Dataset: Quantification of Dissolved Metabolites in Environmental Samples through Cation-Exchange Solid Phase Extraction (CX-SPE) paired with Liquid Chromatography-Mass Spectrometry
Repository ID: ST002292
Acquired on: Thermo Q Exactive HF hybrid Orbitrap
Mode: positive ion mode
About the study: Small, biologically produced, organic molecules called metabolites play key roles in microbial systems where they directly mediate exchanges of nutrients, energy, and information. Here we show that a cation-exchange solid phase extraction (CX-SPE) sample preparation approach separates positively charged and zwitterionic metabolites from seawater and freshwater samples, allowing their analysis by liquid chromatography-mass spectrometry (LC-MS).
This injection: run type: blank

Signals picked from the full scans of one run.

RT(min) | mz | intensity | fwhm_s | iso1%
0.04 | 186.022 | 1.3e5 | 6 | -
0.04 | 149.045 | 1.3e5 | 5 | -
0.05 | 184.006 | 4.3e4 | 6 | -
0.07 | 128.071 | 1.4e5 | 5 | -
0.07 | 108.081 | 1.2e5 | 5 | -
0.07 | 279.157 | 9.9e4 | 3 | -
0.09 | 78.043 | 1.1e5 | 6 | -
0.09 | 184.043 | 8.2e4 | 5 | -
0.10 | 70.041 | 1.1e5 | 5 | -
0.10 | 181.099 | 6.8e4 | 4 | -
0.14 | 273.254 | 2.6e4 | 8 | -
0.14 | 158.081 | 2.5e4 | 33 | -
0.15 | 396.395 | 1.4e5 | 9 | 25
0.15 | 398.125 | 7.2e4 | 15 | -
0.15 | 381.238 | 4.1e4 | 6 | -
0.15 | 533.350 | 4.0e4 | 4 | -
0.15 | 310.311 | 3.6e4 | 8 | -
0.15 | 209.129 | 3.2e4 | 14 | -
0.15 | 353.078 | 3.0e4 | 10 | -
0.15 | 461.272 | 3.0e4 | 15 | -
0.15 | 334.002 | 2.8e4 | 5 | -
0.17 | 231.134 | 6.7e4 | 84 | -
0.17 | 445.383 | 4.7e4 | 83 | -
0.17 | 329.280 | 3.5e4 | 86 | -
0.17 | 252.138 | 3.5e4 | 31 | -
0.17 | 295.025 | 2.8e4 | 9 | -
0.17 | 352.260 | 2.3e4 | 6 | -
0.18 | 282.030 | 7.1e4 | 81 | -
0.18 | 336.326 | 5.0e4 | 26 | -
0.18 | 315.301 | 3.1e4 | 83 | -
0.18 | 156.102 | 2.5e4 | 5 | -
0.18 | 246.133 | 2.2e4 | 8 | -
0.18 | 207.124 | 2.1e4 | 7 | -
0.18 | 180.113 | 2.1e4 | 10 | -
0.18 | 317.171 | 1.6e4 | 9 | -
0.20 | 91.051 | 1.4e5 | 42 | -
0.20 | 89.108 | 8.8e4 | 56 | -
0.20 | 90.011 | 4.6e4 | 27 | -
0.20 | 124.039 | 2.9e4 | 45 | -
0.22 | 302.138 | 4.5e4 | 21 | -
0.22 | 298.176 | 2.9e4 | 20 | -
0.22 | 540.535 | 2.2e4 | 83 | -
0.23 | 442.275 | 6.4e4 | 41 | -
0.23 | 67.030 | 2.3e4 | 78 | -
0.23 | 92.008 | 2.0e4 | 20 | -
0.23 | 77.992 | 1.9e4 | 6 | -
0.23 | 119.090 | 1.9e4 | 28 | -
0.25 | 134.097 | 4.9e4 | 22 | -
0.25 | 148.112 | 4.5e4 | 28 | -
0.25 | 179.064 | 4.4e4 | 30 | -
0.25 | 120.056 | 3.6e4 | 16 | -
0.25 | 77.039 | 3.0e4 | 15 | -
0.25 | 93.034 | 2.8e4 | 90 | -
0.25 | 137.071 | 2.4e4 | 11 | -
0.25 | 663.453 | 2.0e4 | 7 | -
0.25 | 151.033 | 1.8e4 | 6 | -
0.26 | 136.971 | 7.9e4 | 33 | -
0.26 | 112.062 | 6.5e4 | 16 | -
0.26 | 126.077 | 4.3e4 | 11 | -
0.26 | 286.249 | 3.4e4 | 92 | -
0.26 | 106.065 | 2.9e4 | 15 | -
0.26 | 140.143 | 2.6e4 | 28 | -
0.26 | 240.142 | 2.5e4 | 19 | -
0.26 | 318.300 | 2.4e4 | 10 | -
0.26 | 105.070 | 2.1e4 | 12 | -
0.26 | 613.245 | 2.0e4 | 34 | -
0.26 | 410.183 | 2.0e4 | 7 | -
0.29 | 144.927 | 3.7e4 | 82 | -
0.29 | 130.065 | 2.4e4 | 44 | -
0.29 | 217.107 | 2.3e4 | 39 | -
0.30 | 88.059 | 2.1e4 | 33 | -
0.30 | 314.179 | 1.9e4 | 53 | -
0.30 | 416.373 | 1.7e4 | 9 | -
0.32 | 101.079 | 3.3e4 | 38 | -
0.32 | 245.095 | 1.8e4 | 30 | -
0.32 | 281.150 | 1.8e4 | 11 | -
0.33 | 316.321 | 2.0e4 | 7 | -
0.35 | 150.091 | 2.3e4 | 33 | -
0.35 | 372.961 | 2.2e4 | 20 | -
0.37 | 158.096 | 3.9e4 | 74 | -
0.37 | 313.143 | 2.3e4 | 51 | -
0.37 | 136.112 | 2.0e4 | 38 | -
0.37 | 127.062 | 2.0e4 | 15 | -
0.37 | 258.243 | 1.6e4 | 7 | -
0.38 | 101.060 | 2.4e4 | 13 | -
0.40 | 73.065 | 3.2e4 | 62 | -
0.40 | 78.956 | 2.5e4 | 78 | -
0.40 | 229.199 | 2.2e4 | 13 | -
0.41 | 230.118 | 1.8e4 | 6 | -
0.43 | 105.045 | 1.1e5 | 19 | -
0.43 | 313.996 | 5.7e4 | 98 | -
0.43 | 136.076 | 2.7e4 | 42 | -
0.43 | 399.972 | 2.5e4 | 38 | -
0.43 | 240.232 | 2.0e4 | 17 | -
0.43 | 111.081 | 2.0e4 | 11 | -
0.43 | 364.212 | 1.7e4 | 5 | -
0.43 | 127.075 | 1.5e4 | 6 | -
0.45 | 166.975 | 6.9e4 | 83 | -
0.45 | 256.059 | 5.6e4 | 84 | -
0.45 | 164.118 | 2.1e4 | 12 | -
0.45 | 179.035 | 1.7e4 | 13 | -
0.46 | 119.086 | 1.8e4 | 12 | -
0.48 | 140.986 | 2.6e4 | 83 | -
0.48 | 218.211 | 2.0e4 | 19 | -
0.48 | 175.098 | 2.0e4 | 25 | -
0.48 | 182.190 | 1.8e4 | 58 | -
0.48 | 176.118 | 1.7e4 | 11 | -
0.48 | 251.223 | 1.6e4 | 8 | -
0.49 | 82.053 | 1.7e4 | 7 | -
0.49 | 225.123 | 1.6e4 | 13 | -
0.49 | 123.100 | 1.4e4 | 10 | -
0.51 | 164.082 | 1.8e4 | 14 | -
0.51 | 135.044 | 1.6e4 | 11 | -
0.51 | 112.095 | 1.5e4 | 7 | -
0.53 | 126.077 | 3.6e4 | 20 | -
0.53 | 421.234 | 2.1e4 | 12 | -
0.53 | 398.994 | 2.0e4 | 16 | -
0.54 | 302.305 | 3.9e4 | 31 | -
0.54 | 249.123 | 3.2e4 | 45 | -
0.54 | 207.124 | 2.4e4 | 71 | -
0.54 | 211.295 | 2.0e4 | 15 | -
0.54 | 258.243 | 1.8e4 | 8 | -
0.56 | 104.037 | 7.9e4 | 533 | -
0.56 | 227.361 | 2.2e4 | 7 | -
0.56 | 141.114 | 2.0e4 | 7 | -
0.56 | 212.900 | 1.9e4 | 20 | -
0.56 | 209.129 | 1.9e4 | 36 | -
0.56 | 403.234 | 1.7e4 | 24 | -
0.58 | 590.064 | 4.3e4 | 14 | -
0.58 | 506.040 | 2.6e4 | 79 | -
0.58 | 371.327 | 1.9e4 | 18 | -
0.58 | 61.061 | 1.9e4 | 7 | -
0.58 | 113.046 | 1.8e4 | 7 | -
0.58 | 340.123 | 1.8e4 | 10 | -
0.58 | 461.272 | 1.7e4 | 33 | -
0.58 | 116.037 | 1.4e4 | 11 | -
0.59 | 251.055 | 2.3e4 | 68 | -
0.59 | 210.185 | 2.0e4 | 70 | -
0.59 | 156.138 | 1.9e4 | 23 | -
0.59 | 289.176 | 1.8e4 | 5 | -
0.61 | 212.033 | 1.2e5 | 83 | -
0.61 | 256.264 | 2.6e4 | 42 | -
0.61 | 198.112 | 1.9e4 | 20 | -
0.61 | 131.118 | 1.8e4 | 6 | -
0.61 | 101.060 | 1.8e4 | 5 | -
0.61 | 280.170 | 1.7e4 | 6 | -
0.61 | 159.031 | 1.6e4 | 7 | -
0.62 | 105.045 | 1.4e5 | 15 | -
0.62 | 474.144 | 3.0e4 | 16 | -
0.62 | 406.056 | 2.3e4 | 42 | -
0.62 | 255.207 | 1.9e4 | 16 | -
0.62 | 281.150 | 1.9e4 | 34 | -
0.62 | 286.201 | 1.8e4 | 15 | -
0.62 | 94.053 | 1.6e4 | 9 | -
0.62 | 181.109 | 1.6e4 | 10 | -
0.62 | 141.139 | 1.6e4 | 6 | -
0.62 | 245.079 | 1.5e4 | 10 | -
0.64 | 467.147 | 3.1e4 | 76 | -
0.64 | 105.034 | 1.8e4 | 11 | -
0.64 | 416.214 | 1.7e4 | 19 | -
0.64 | 88.022 | 1.7e4 | 11 | -
0.64 | 304.176 | 1.6e4 | 7 | -
0.67 | 145.986 | 2.3e4 | 12 | -
0.67 | 240.142 | 1.7e4 | 13 | -
0.68 | 292.036 | 9.4e4 | 107 | -
0.68 | 164.107 | 2.5e4 | 77 | -
0.68 | 227.184 | 1.9e4 | 24 | -
0.68 | 354.336 | 1.9e4 | 31 | -
0.68 | 406.203 | 1.7e4 | 8 | -
0.70 | 150.112 | 2.1e4 | 47 | -
0.70 | 115.076 | 1.7e4 | 14 | -
0.70 | 445.666 | 1.7e4 | 10 | -
0.72 | 131.162 | 2.6e4 | 69 | -
0.72 | 167.118 | 1.7e4 | 12 | -
0.73 | 411.260 | 2.8e4 | 57 | -
0.73 | 111.081 | 1.7e4 | 7 | -
0.73 | 216.066 | 1.5e4 | 13 | -
0.73 | 261.121 | 1.4e4 | 13 | -
0.75 | 663.453 | 1.9e4 | 5 | -
0.75 | 227.351 | 1.7e4 | 4 | -
0.77 | 277.154 | 1.5e4 | 13 | -
0.78 | 162.009 | 7.8e4 | 84 | -
0.78 | 152.071 | 1.6e4 | 10 | -
0.78 | 113.046 | 1.5e4 | 8 | -
0.80 | 164.007 | 3.8e4 | 82 | -
0.80 | 137.082 | 2.7e4 | 14 | -
0.80 | 239.149 | 2.3e4 | 81 | -
0.80 | 82.945 | 2.0e4 | 33 | -
0.80 | 421.234 | 2.0e4 | 10 | -
0.80 | 318.300 | 1.7e4 | 25 | -
0.80 | 233.112 | 1.6e4 | 8 | -
0.81 | 340.123 | 2.6e4 | 7 | -
0.81 | 149.014 | 2.0e4 | 19 | -
0.81 | 184.170 | 1.6e4 | 14 | -
0.81 | 388.211 | 1.5e4 | 10 | -
0.83 | 180.113 | 2.2e4 | 43 | -
0.83 | 335.978 | 1.8e4 | 38 | -
0.84 | 355.934 | 3.6e4 | 82 | -
0.84 | 177.113 | 1.8e4 | 18 | -
0.84 | 215.103 | 1.7e4 | 10 | -
